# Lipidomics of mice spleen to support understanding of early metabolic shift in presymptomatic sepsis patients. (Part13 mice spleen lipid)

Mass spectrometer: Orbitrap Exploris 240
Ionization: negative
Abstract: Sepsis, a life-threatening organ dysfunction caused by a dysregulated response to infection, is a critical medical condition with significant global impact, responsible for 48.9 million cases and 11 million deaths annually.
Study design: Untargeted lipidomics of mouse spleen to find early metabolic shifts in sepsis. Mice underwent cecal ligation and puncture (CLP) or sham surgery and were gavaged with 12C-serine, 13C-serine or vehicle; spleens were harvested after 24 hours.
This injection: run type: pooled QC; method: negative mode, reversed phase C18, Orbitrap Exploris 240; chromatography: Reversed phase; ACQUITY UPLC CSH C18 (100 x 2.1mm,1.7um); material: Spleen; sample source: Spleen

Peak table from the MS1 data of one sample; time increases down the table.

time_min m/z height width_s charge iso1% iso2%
0.68 610.015 1.0e5 3 1 59 -
0.70 215.868 1.9e5 8 - - -
0.70 207.837 1.9e5 5 - - -
0.70 205.840 1.8e5 5 - - -
0.70 321.059 1.8e5 4 - - -
0.70 217.866 1.4e5 8 - - -
0.71 439.922 2.4e5 5 - - -
0.71 441.920 1.7e5 7 - - -
0.71 407.940 1.3e5 4 - - -
0.71 232.764 1.3e5 3 - - -
0.71 212.882 1.3e5 5 - - -
0.73 210.884 2.1e5 3 - - -
0.73 203.065 1.6e5 3 - - -
0.73 469.059 1.0e5 3 - - -
0.73 234.762 9.1e4 3 - - -
0.74 325.967 4.1e5 4 - - -
0.74 267.002 3.3e5 5 - - -
0.74 304.958 3.1e5 5 - - -
0.74 351.034 2.4e5 5 - - -
0.74 295.091 2.1e5 3 - - -
0.74 610.034 2.1e5 4 - - -
0.74 261.070 1.6e5 5 - - -
0.74 269.000 1.3e5 5 - - -
0.74 259.924 1.1e5 3 - - -
0.74 277.145 1.1e5 2 - - -
0.74 558.119 1.0e5 3 - - -
0.74 379.069 9.6e4 4 - - -
0.74 305.917 9.6e4 10 - - -
0.74 638.833 9.3e4 25 - - -
0.75 203.087 6.6e5 8 - - -
0.75 253.145 5.1e5 3 - - -
0.75 488.237 4.9e5 3 - - -
0.75 315.058 4.2e5 4 - - -
0.75 421.226 3.5e5 3 - - -
0.75 269.131 3.3e5 3 - - -
0.75 339.200 3.2e5 3 - - -
0.75 434.872 3.1e5 24 - - -
0.75 578.033 3.0e5 3 - - -
0.75 373.045 2.8e5 3 - - -
0.75 351.074 2.7e5 3 - - -
0.75 395.005 2.2e5 3 - - -
0.75 353.031 2.0e5 3 - - -
0.75 397.002 1.9e5 3 - - -
0.75 299.026 1.8e5 4 - - -
0.75 351.217 1.8e5 5 - - -
0.75 742.152 1.6e5 4 - - -
0.75 382.949 1.5e5 5 - - -
0.75 321.904 1.4e5 63 - - -
0.75 277.184 1.4e5 8 - - -
0.75 316.057 1.3e5 2 - - -
0.75 494.245 1.3e5 12 - - -
0.75 369.081 1.2e5 5 - - -
0.75 700.805 1.2e5 9 - - -
0.75 378.857 1.1e5 10 - - -
0.75 353.013 9.7e4 5 - - -
0.76 325.184 6.6e5 3 - - -
0.76 226.007 6.2e5 3 - - -
0.76 240.059 4.8e5 5 - - -
0.76 241.056 4.3e5 3 - - -
0.76 338.984 4.3e5 5 - - -
0.76 384.950 3.5e5 3 - - -
0.76 227.004 3.0e5 3 - - -
0.76 404.150 2.9e5 5 - - -
0.76 529.167 2.4e5 3 - - -
0.76 203.074 2.3e5 7 - - -
0.76 670.251 1.9e5 5 - - -
0.76 677.222 1.8e5 3 - - -
0.76 548.090 1.8e5 4 - - -
0.76 248.900 1.8e5 8 - - -
0.76 431.968 1.6e5 3 - - -
0.76 429.050 1.5e5 4 - - -
0.76 381.950 1.4e5 5 - - -
0.76 400.945 1.2e5 3 - - -
0.76 312.172 1.2e5 3 - - -
0.76 208.976 1.1e5 3 - - -
0.76 523.027 1.0e5 3 - - -
0.77 608.036 4.9e5 5 1 51 -
0.77 339.056 4.4e5 4 - - -
0.77 398.036 2.6e5 5 - - -
0.77 502.859 2.3e5 20 - - -
0.77 475.197 2.0e5 3 - - -
0.77 513.939 2.0e5 5 - - -
0.77 459.980 1.9e5 5 - - -
0.77 476.011 1.9e5 5 - - -
0.77 378.950 1.8e5 4 - - -
0.77 201.071 1.8e5 6 - - -
0.77 456.992 1.6e5 4 - - -
0.77 227.494 1.3e5 9 - - -
0.78 327.034 5.8e5 6 1 18 59
0.78 328.955 4.1e5 6 - - -
0.78 449.951 3.3e5 7 1 35 51
0.78 451.969 2.5e5 5 - - -
0.78 365.090 2.1e5 4 - - -
0.78 423.016 1.9e5 7 - - -
0.78 387.959 1.4e5 4 - - -
0.78 447.058 1.3e5 5 - - -
0.78 382.001 1.1e5 5 - - -
0.78 293.177 9.0e4 9 - - -
0.79 396.959 6.3e5 4 - - -
0.79 399.035 5.0e5 7 1 27 -
0.79 371.041 3.9e5 5 - - -
0.79 377.946 3.6e5 5 - - -
0.79 293.087 3.3e5 5 - - -
0.79 261.115 3.2e5 3 - - -
0.79 361.929 1.9e5 7 - - -
0.79 400.972 1.6e5 6 - - -
0.79 388.928 1.1e5 5 - - -
0.80 367.918 5.7e5 5 1 15 -
0.80 386.930 2.4e5 5 - - -
0.80 632.816 1.5e5 20 - - -
0.80 488.994 1.5e5 5 - - -
0.80 330.953 1.5e5 7 - - -
0.80 399.053 1.0e5 4 - - -
0.80 456.862 9.1e4 8 - - -
0.81 576.047 3.3e5 3 - - -
0.81 417.961 2.5e5 7 - - -
0.82 451.016 5.9e5 3 1 23 25
0.82 415.086 5.0e5 3 - - -
0.82 603.991 4.6e5 3 1 42 101
0.82 285.065 3.8e5 3 - - -
0.82 371.065 3.3e5 5 1 21 25
0.82 413.924 3.0e5 4 - - -
0.82 401.993 2.9e5 3 - - -
0.82 459.912 2.5e5 4 - - -
0.82 818.110 2.5e5 2 - - -
0.82 367.987 2.4e5 3 - - -
0.82 283.066 2.2e5 3 - - -
0.82 622.052 2.2e5 3 - - -
0.82 407.932 2.0e5 5 - - -
0.82 461.909 1.9e5 3 - - -
0.82 493.064 1.7e5 3 - - -
0.82 416.049 1.4e5 3 - - -
0.82 683.055 9.9e4 3 - - -
0.82 418.047 9.4e4 3 - - -
0.83 399.901 6.8e5 4 1 22 -
0.83 391.963 3.2e5 3 - - -
0.83 469.021 2.6e5 3 - - -
0.83 469.941 2.6e5 4 1 39 52
0.83 434.011 1.8e5 3 - - -
0.83 432.936 1.3e5 3 - - -
0.83 393.960 1.1e5 3 - - -
0.83 444.040 1.0e5 3 - - -
0.83 333.118 1.0e5 5 - - -
0.83 511.988 9.7e4 3 - - -
0.85 530.086 5.2e5 3 - - -
0.85 477.964 4.8e5 8 1 34 55
0.85 511.162 4.3e5 3 1 40 -
0.85 487.993 3.3e5 7 - - -
0.85 532.084 2.7e5 3 - - -
0.85 540.115 2.6e5 3 - - -
0.85 494.108 1.8e5 4 - - -
0.85 489.992 1.1e5 4 - - -
0.85 682.055 1.1e5 3 - - -
0.86 325.996 6.8e5 3 - - -
0.86 459.040 6.3e5 8 1 32 20
0.86 336.025 5.1e5 3 - - -
0.86 327.993 4.2e5 3 - - -
0.86 309.174 2.5e5 3 - - -
0.86 346.054 2.0e5 3 - - -
0.86 338.022 1.5e5 3 - - -
0.87 335.223 1.2e5 5 - - -
0.88 652.062 6.0e5 3 1 61 -
0.88 642.033 2.9e5 3 - - -
0.88 623.108 2.8e5 3 - - -
0.88 299.026 2.4e5 5 1 28 -
0.88 644.030 2.1e5 4 - - -
0.88 401.051 2.0e5 3 - - -
0.88 279.196 1.5e5 4 - - -
0.88 486.881 1.1e5 8 - - -
0.89 445.976 5.9e5 4 1 29 -
0.89 470.978 5.6e5 3 1 32 24
0.89 606.056 5.4e5 3 1 52 42
0.89 451.966 5.1e5 5 1 38 -
0.89 497.954 4.8e5 3 1 31 42
0.89 313.078 4.3e5 3 - - -
0.89 507.983 4.1e5 3 1 30 24
0.89 460.950 3.3e5 4 1 35 52
0.89 473.054 3.2e5 4 1 28 -
0.89 479.029 3.0e5 3 - - -
0.89 456.005 3.0e5 3 - - -
0.89 396.001 2.4e5 3 1 33 -
0.89 525.988 2.3e5 4 1 40 -
0.89 421.226 2.2e5 4 1 37 -
0.89 497.035 2.0e5 8 1 33 -
0.89 445.059 1.9e5 4 - - -
0.89 472.055 1.5e5 3 - - -
0.89 716.052 1.3e5 3 - - -
0.89 481.950 1.2e5 3 - - -
0.89 491.979 1.1e5 4 - - -
0.89 418.894 1.0e5 15 - - -
0.89 508.815 1.0e5 9 - - -
0.89 442.024 9.3e4 4 - - -
0.90 740.042 1.9e5 2 - - -
0.90 353.200 1.9e5 3 - - -
0.90 678.082 1.4e5 3 - - -
0.90 586.315 9.8e4 3 - - -
0.91 666.059 5.2e5 6 1 60 38
0.91 489.014 4.0e5 3 1 35 19
0.91 535.019 1.5e5 3 - - -
0.91 294.885 1.4e5 90 - - -
0.91 497.910 1.1e5 3 - - -
0.92 431.961 1.6e5 3 - - -
0.92 456.963 1.6e5 3 - - -
0.92 427.921 1.6e5 3 1 28 -
0.92 210.012 1.1e5 3 - - -
0.92 397.226 1.0e5 3 - - -
0.93 387.037 1.1e5 3 - - -
0.94 473.074 1.4e5 5 1 33 -
0.95 234.761 9.9e4 14 - - -
0.95 491.999 9.0e4 5 - - -
0.97 682.074 3.1e5 3 - - -
0.97 225.025 2.2e5 5 - - -
0.97 403.048 1.2e5 5 - - -
0.97 209.834 1.1e5 14 - - -
0.98 207.837 3.0e5 13 - - -
0.98 224.027 2.8e5 5 - - -
0.98 293.179 1.8e5 4 - - -
0.98 232.764 1.3e5 14 - - -
0.98 402.974 9.6e4 7 - - -
0.99 501.099 4.2e5 5 1 30 14
0.99 537.076 1.0e5 4 - - -
0.99 233.155 9.5e4 7 - - -
0.99 308.907 9.2e4 73 - - -
1.00 551.983 1.2e5 6 - - -
1.00 742.288 1.1e5 2 - - -
1.01 533.059 1.3e5 7 1 41 -
1.02 313.078 5.2e5 5 1 24 16
1.02 489.050 4.6e5 4 1 33 23
1.02 538.315 4.3e5 7 1 28 -
1.02 507.975 3.3e5 3 1 41 49
1.02 493.923 1.4e5 3 - - -
1.03 518.004 2.1e5 3 1 47 -
1.03 474.998 1.8e5 3 1 27 -
1.03 562.012 1.3e5 5 1 54 -
1.04 221.025 4.3e5 31 - - -
1.04 295.228 2.4e5 4 - - -
1.04 346.018 1.8e5 13 - - -
1.04 475.053 1.5e5 3 - - -
1.04 654.236 1.5e5 3 - - -
1.04 786.275 1.4e5 5 - - -
1.04 592.266 1.2e5 5 - - -
1.04 578.302 1.2e5 3 - - -
1.04 565.012 9.2e4 5 - - -
1.05 533.997 4.1e5 5 1 32 -
1.05 656.318 3.5e5 4 1 37 -
1.05 718.288 3.3e5 3 1 37 -
1.05 343.228 2.9e5 4 1 27 -
1.05 494.244 1.1e5 28 - - -
1.06 425.053 2.5e5 3 - - -
1.06 517.936 2.3e5 3 - - -
1.06 834.070 1.7e5 3 - - -
1.06 528.309 1.4e5 4 - - -
1.06 527.965 1.3e5 3 - - -
1.06 427.050 1.1e5 3 - - -
1.07 515.958 5.3e5 5 1 28 -
1.07 544.997 4.4e5 4 1 31 19
1.07 815.062 3.8e5 3 1 76 -
1.07 553.048 3.3e5 4 1 51 24
1.07 632.318 2.9e5 4 1 37 -
1.07 694.289 2.4e5 4 - - -
1.07 600.007 2.3e5 4 1 37 -
1.07 519.078 2.3e5 3 1 42 -
1.07 845.165 1.8e5 3 1 74 -
1.07 762.275 1.6e5 3 - - -
1.07 546.073 1.5e5 3 - - -
1.07 501.905 1.5e5 3 - - -
1.07 203.074 1.3e5 4 - - -
1.07 534.969 1.3e5 5 - - -
1.07 589.979 1.2e5 3 - - -
1.07 576.027 1.0e5 4 - - -
1.07 535.969 1.0e5 4 - - -
1.07 818.288 1.0e5 3 - - -
1.07 201.071 9.6e4 4 - - -
1.07 616.293 9.6e4 3 - - -
1.09 582.002 6.9e5 3 1 43 26
1.09 571.973 6.1e5 4 1 48 74
1.09 203.087 5.0e5 3 - - -
1.09 519.996 4.6e5 4 1 45 -
1.09 530.024 4.3e5 4 1 35 -
1.09 497.910 4.3e5 3 1 35 76
1.09 814.060 4.1e5 3 - - -
1.09 614.346 3.9e5 3 1 29 -
1.09 568.265 2.4e5 3 1 38 -
1.09 547.073 2.3e5 5 1 47 -
1.09 864.089 2.2e5 3 1 83 104
1.09 475.071 1.9e5 4 - - -
1.09 470.020 1.6e5 3 - - -
1.09 614.020 1.6e5 3 - - -
1.09 441.222 1.6e5 3 - - -
1.09 477.068 1.5e5 3 - - -
1.09 504.309 1.4e5 4 - - -
1.09 557.921 1.3e5 4 - - -
1.09 505.943 1.2e5 5 - - -
1.09 559.918 1.1e5 3 - - -
1.09 784.994 1.0e5 3 - - -
1.09 580.005 1.0e5 2 - - -
1.10 630.236 2.2e5 3 - - -
1.10 571.054 1.2e5 5 - - -
1.10 624.049 1.2e5 3 - - -
1.10 337.205 9.2e4 3 - - -
1.10 530.945 9.0e4 4 - - -
1.11 339.200 5.2e5 6 1 22 -
1.11 435.196 1.5e5 3 - - -
1.11 444.092 1.3e5 3 - - -
1.12 398.071 1.5e5 3 - - -
1.12 400.068 9.1e4 3 - - -
1.13 476.278 6.0e5 3 1 28 -
1.13 526.293 4.4e5 3 1 32 -
1.13 252.997 1.2e5 36 - - -
1.14 562.012 1.1e5 5 - - -
1.14 551.983 1.0e5 10 1 45 61
1.14 658.231 1.0e5 4 - - -
1.14 492.109 9.5e4 27 - - -
1.17 609.038 1.7e5 4 1 37 28
1.18 590.346 5.1e5 4 1 29 8
1.18 504.273 1.0e5 3 - - -
1.20 554.288 2.4e5 4 1 32 8
1.21 231.917 8.9e4 28 - - -
1.22 207.837 3.3e5 14 - - -
1.22 261.892 1.2e5 19 - - -
1.23 446.385 1.1e5 3 - - -
1.24 502.294 1.7e5 3 1 30 -
1.24 526.294 1.6e5 4 - - -
1.24 549.053 1.1e5 3 1 40 -
1.24 223.839 9.1e4 31 - - -
1.26 283.031 4.5e5 3 - - -
1.26 501.941 2.0e5 3 1 24 -
1.26 505.980 1.2e5 4 1 36 -
1.26 530.981 1.1e5 5 1 26 -
1.26 284.031 1.1e5 3 - - -
1.26 557.957 1.0e5 4 1 37 65
1.26 371.065 1.0e5 3 1 20 -
1.26 520.952 8.8e4 3 1 41 53
1.27 563.033 2.4e5 3 1 49 30
1.28 489.278 1.5e5 3 - - -
1.31 616.362 3.9e5 4 1 42 -
1.33 341.049 3.3e5 32 - - -
1.33 489.259 1.9e5 4 1 35 -
1.33 255.233 1.3e5 5 - - -
1.33 347.259 1.3e5 5 - - -
1.34 299.002 3.0e5 31 - - -
1.34 634.333 1.1e5 4 - - -
1.34 530.024 1.1e5 5 1 46 -
1.34 696.303 1.1e5 4 - - -
1.34 460.283 8.9e4 5 - - -
1.35 426.031 6.9e5 3 1 21 64
1.35 373.045 6.4e5 3 1 27 17
1.35 562.012 4.1e5 3 1 32 25
1.35 587.960 3.5e5 3 1 38 74
1.35 608.318 3.3e5 5 1 35 -
1.35 563.069 3.2e5 3 1 52 23
1.35 525.986 3.0e5 5 1 27 -
1.35 581.998 2.7e5 3 1 37 -
1.35 579.064 2.4e5 3 1 33 32
1.35 519.995 2.2e5 6 1 32 -
1.35 499.072 2.1e5 3 - - -
1.35 446.088 2.0e5 3 1 36 -
1.35 738.275 1.8e5 5 1 29 -
1.35 597.988 1.7e5 3 1 38 -
1.35 742.182 1.5e5 3 - - -
1.35 463.095 1.3e5 3 - - -
1.35 676.306 1.3e5 4 - - -
1.35 501.069 1.2e5 3 - - -
1.35 743.182 1.2e5 3 - - -
1.35 254.957 1.0e5 62 - - -
1.35 553.048 9.9e4 5 - - -
1.35 592.023 9.5e4 3 1 55 -
1.35 685.253 9.1e4 3 1 49 -
1.36 670.288 3.2e5 4 1 31 -
1.36 298.047 2.6e5 5 - - -
1.36 480.310 2.1e5 4 1 26 -
1.36 571.972 2.0e5 5 1 38 69
1.36 544.997 1.6e5 6 1 36 30
1.36 423.074 9.6e4 5 - - -
1.36 547.072 9.2e4 5 - - -
1.37 493.242 3.8e5 61 - - -
1.37 515.956 2.1e5 6 1 41 -
1.37 204.974 1.9e5 19 - - -
1.37 299.043 1.6e5 6 - - -
1.37 592.292 1.0e5 4 - - -
1.37 475.071 9.7e4 5 - - -
1.37 534.968 9.3e4 6 1 49 65
1.38 493.133 2.2e5 3 - - -
1.38 512.058 1.2e5 5 - - -
1.39 581.957 5.9e5 3 1 51 68
1.39 591.987 3.0e5 3 1 50 37
1.39 571.929 1.9e5 2 - - -
1.39 573.926 1.8e5 3 - - -
1.39 549.016 1.7e5 5 1 47 -
1.39 485.338 1.3e5 3 - - -
1.39 502.029 1.1e5 3 - - -
1.39 567.942 9.6e4 3 - - -
1.40 225.008 1.7e5 5 - - -
1.40 448.064 9.8e4 2 - - -
1.41 549.090 2.9e5 5 1 50 98
1.41 447.064 2.0e5 4 - - -
1.41 902.131 1.8e5 3 - - -
1.41 703.348 1.5e5 3 - - -
1.41 641.377 1.3e5 6 - - -
1.42 594.014 5.8e5 5 1 48 -
